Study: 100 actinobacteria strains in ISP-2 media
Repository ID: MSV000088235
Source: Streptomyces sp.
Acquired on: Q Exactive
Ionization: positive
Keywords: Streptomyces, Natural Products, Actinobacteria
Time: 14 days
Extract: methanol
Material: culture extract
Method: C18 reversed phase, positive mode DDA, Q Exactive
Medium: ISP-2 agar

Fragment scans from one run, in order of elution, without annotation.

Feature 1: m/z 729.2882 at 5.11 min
<mzs>227.046 295.090 300.075 364.122 475.155 476.158 507.126 509.141 673.226 674.229 729.289</mzs>
<intensities>8 20 22 13 174 14 8 15 84 10 999</intensities>

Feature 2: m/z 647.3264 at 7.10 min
<mzs>123.042 123.081 137.057 203.053 365.106 423.272 441.283 485.272 603.336 604.340 647.326</mzs>
<intensities>20 33 25 85 388 23 87 51 999 150 556</intensities>

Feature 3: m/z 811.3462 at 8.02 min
<mzs>127.087 145.097 367.297 399.052 400.055 401.068 417.061 427.047 428.053 445.058 446.060 551.504 811.346</mzs>
<intensities>22 23 28 670 60 30 21 134 21 999 109 34 236</intensities>

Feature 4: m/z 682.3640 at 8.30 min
<mzs>123.042 137.058 469.120 496.271 525.181 526.185 527.187 528.189 581.244 582.247 583.250 584.253 585.256 637.307 638.310 640.317</mzs>
<intensities>25 25 24 27 226 34 34 48 999 184 51 146 41 416 92 30</intensities>

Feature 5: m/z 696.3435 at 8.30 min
<mzs>337.024 393.087 469.119 525.181 526.184 581.244 582.247 637.307 638.310</mzs>
<intensities>23 33 23 317 47 999 193 276 62</intensities>

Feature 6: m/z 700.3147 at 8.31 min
<mzs>659.289 660.292 700.315</mzs>
<intensities>999 237 154</intensities>

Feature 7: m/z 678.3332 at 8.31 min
<mzs>337.024 393.087 469.119 525.181 526.184 581.244 582.247 637.307 638.310</mzs>
<intensities>24 47 37 379 57 999 190 192 44</intensities>

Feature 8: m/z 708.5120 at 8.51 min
<mzs>123.081 439.204 495.267 496.271 551.329 552.332 567.499 607.392 608.396 663.455 664.458</mzs>
<intensities>27 49 650 108 999 188 98 626 158 154 38</intensities>

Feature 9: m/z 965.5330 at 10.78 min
<mzs>158.964 226.952 240.968 286.991 287.994 305.002 308.973 328.017 599.258 896.538 897.545 898.549</mzs>
<intensities>22 89 28 999 27 32 131 33 23 26 855 246</intensities>
